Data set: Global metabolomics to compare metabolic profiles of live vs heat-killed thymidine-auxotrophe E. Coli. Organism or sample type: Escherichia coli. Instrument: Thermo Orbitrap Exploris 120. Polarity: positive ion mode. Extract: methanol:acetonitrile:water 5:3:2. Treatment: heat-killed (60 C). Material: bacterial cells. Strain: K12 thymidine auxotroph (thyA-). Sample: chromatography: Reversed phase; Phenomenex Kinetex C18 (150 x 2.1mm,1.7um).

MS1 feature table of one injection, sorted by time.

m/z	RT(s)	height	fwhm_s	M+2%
362.926	157	2.3e5	28	-
352.898	157	1.8e5	21	-
110.522	157	1.2e5	2	-
559.518	157	9.7e4	12	-
483.308	157	5.9e4	2	-
852.250	157	4.4e4	6	-
144.985	157	4.0e4	2	-
92.504	157	3.5e4	4	-
468.390	157	1.6e5	2	-
473.345	157	6.9e4	2	-
505.290	157	5.6e4	3	-
754.536	157	4.6e4	32	-
222.171	157	3.5e4	10	-
424.363	158	1.0e5	3	-
429.319	158	8.0e4	2	-
209.946	158	3.8e4	6	-
249.915	158	3.7e4	4	-
672.482	158	1.0e5	11	-
851.252	158	6.0e4	6	-
387.227	158	5.1e4	2	-
294.939	158	3.6e5	29	-
420.885	158	1.3e5	19	-
385.292	158	9.7e4	2	-
380.337	158	7.8e4	2	-
409.293	158	5.5e4	3	-
614.484	158	5.3e4	7	-
566.889	158	5.2e4	9	-
216.923	158	6.2e5	31	-
430.914	158	1.7e5	27	-
352.321	158	1.3e5	3	-
133.033	158	6.2e4	3	-
240.903	158	4.9e4	29	-
319.284	158	4.4e4	3	-
478.844	158	4.3e4	19	-
374.303	159	2.4e5	3	-
341.266	159	1.1e5	2	-
311.164	159	1.0e5	3	-
336.311	159	7.6e4	2	-
410.856	159	6.7e4	18	-
442.870	159	5.4e4	7	-
412.853	159	5.0e4	18	-
333.146	159	4.1e4	5	-
306.895	159	1.5e5	25	-
801.553	159	1.2e5	3	-
397.379	159	4.0e4	3	-
306.819	159	3.7e4	17	-
125.090	159	1.6e5	2	-
579.363	159	1.6e5	5	-
557.382	159	1.0e5	4	-
635.323	159	7.3e4	3	-
183.124	159	4.6e4	13	-
210.171	159	4.0e4	4	-
447.285	160	1.0e5	2	-
425.303	160	5.7e4	3	-
218.140	160	4.6e4	12	-
100.014	160	4.6e4	8	-
673.485	160	4.1e4	12	-
422.882	160	4.8e4	25	-
300.290	160	6.8e4	1	-
656.427	160	5.3e4	9	-
560.389	160	4.9e4	9	-
608.393	160	1.6e5	4	-
297.240	160	1.5e5	2	-
634.445	160	1.3e5	9	-
630.375	160	5.9e4	3	-
563.332	160	5.2e4	5	-
132.032	160	4.0e4	4	-
91.009	160	3.7e4	6	-
112.520	161	2.3e5	10	-
238.907	161	1.3e5	29	-
732.555	161	1.2e5	46	-
133.033	161	6.6e4	2	-
111.018	161	6.8e4	15	-
208.891	161	6.3e4	9	-
407.277	161	5.8e4	4	-
320.864	161	4.5e4	24	-
376.877	161	3.5e4	2	-
110.522	161	1.2e5	4	-
342.869	161	6.0e4	21	-
100.063	161	4.8e4	4	-
658.511	161	4.8e4	5	-
239.175	161	4.0e4	31	-
541.350	161	3.9e4	4	-
82.945	161	5.4e4	27	-
101.509	161	4.8e4	24	-
482.324	162	1.6e5	6	-
570.458	162	8.6e4	6	-
635.448	162	6.0e4	10	-
559.887	162	6.0e4	7	-
487.361	162	5.1e4	12	-
365.245	162	9.6e4	2	-
387.227	162	6.3e4	2	-
504.306	162	5.8e4	6	-
230.140	162	3.6e4	5	-
132.035	163	1.7e5	28	-
132.531	163	5.6e5	66	-
352.178	163	1.7e5	2	35
100.014	163	5.0e4	4	-
483.328	163	4.1e4	8	-
121.023	163	4.0e4	17	-
685.436	163	7.4e5	14	11
206.894	163	7.9e4	19	-
726.463	163	5.9e4	11	-
91.008	163	4.8e4	2	-
176.952	163	3.8e4	15	-
175.098	163	8.2e4	2	-
706.497	163	4.4e4	10	-
164.101	163	4.4e4	12	-
193.108	163	4.1e4	4	-
133.033	164	6.3e4	3	-
117.066	164	4.2e4	4	-
130.134	164	3.8e4	7	-
129.122	164	3.7e4	3	-
111.519	164	1.7e5	28	-
732.495	164	9.4e4	12	-
483.409	164	4.3e4	8	-
680.481	164	6.7e5	17	-
709.515	164	3.3e5	17	-
664.458	164	1.9e5	16	-
443.334	164	8.2e4	7	-
682.487	164	7.7e4	13	-
142.134	164	5.5e4	21	-
736.543	164	5.1e4	13	-
119.082	164	4.7e4	21	-
632.450	164	4.5e4	6	-
344.866	164	4.2e4	16	-
130.098	164	4.2e4	13	-
638.409	164	3.8e4	5	-
84.064	164	3.6e4	7	-
99.056	164	8.2e5	4	-
126.103	164	6.6e5	2	-
128.118	164	6.2e5	1	-
97.076	164	4.7e5	2	-
87.092	164	4.5e5	2	-
112.087	164	4.0e5	2	-
140.082	164	3.5e5	6	-
136.087	164	2.1e5	8	-
138.103	164	2.1e5	3	-
99.092	164	1.7e5	2	-
140.118	164	1.4e5	4	-
142.098	164	1.1e5	5	-
115.087	164	1.1e5	3	-
113.107	164	1.1e5	3	-
131.082	164	1.0e5	4	-
101.108	164	8.5e4	2	-
96.056	164	3.6e4	8	-
110.522	165	9.9e4	2	-
113.519	165	4.6e4	17	-
123.092	165	3.9e4	5	-
751.641	165	3.9e4	3	-
562.365	165	3.5e4	9	-
314.305	165	3.6e5	2	-
174.957	165	1.3e5	25	-
438.379	165	1.0e5	6	-
710.518	165	8.4e4	16	-
505.327	165	8.2e4	5	-
394.353	165	8.1e4	6	-
615.423	165	8.0e4	4	-
665.461	165	5.7e4	12	-
364.853	165	4.9e4	20	-
111.522	165	7.2e5	59	-
708.512	165	7.1e5	16	-
663.454	165	4.1e5	16	-
681.484	165	3.1e5	15	-
731.492	165	1.9e5	13	-
286.907	165	7.8e4	30	-
483.344	165	7.4e4	4	-
399.308	165	6.1e4	9	-
100.014	165	5.1e4	2	-
108.518	165	4.9e4	33	-
614.484	166	6.8e4	2	-
179.093	166	2.0e5	1	-
637.406	166	1.1e5	6	-
355.282	166	8.2e4	4	-
96.068	166	6.7e4	21	-
560.504	166	4.9e4	22	-
425.287	166	4.8e4	1	-
249.915	166	3.7e4	17	-
133.033	166	6.6e4	1	-
182.962	166	4.1e4	24	-
570.458	166	1.1e5	2	-
296.866	166	8.1e4	19	-
350.326	166	7.2e4	4	-
274.881	166	6.2e4	19	-
298.862	166	4.8e4	19	-
621.374	166	4.7e4	4	-
220.866	166	4.0e4	16	-
162.907	167	2.6e5	42	-
284.910	167	2.2e5	31	-
218.920	167	2.0e5	31	-
374.882	167	7.4e4	24	-
469.329	167	4.1e4	6	-
252.973	167	3.8e4	13	-
90.507	167	7.0e5	47	-
207.018	167	4.3e5	51	-
526.432	167	1.4e5	2	-
582.208	167	7.7e4	2	-
242.848	167	6.7e4	15	-
491.311	167	5.2e4	4	-
100.014	167	5.0e4	3	-
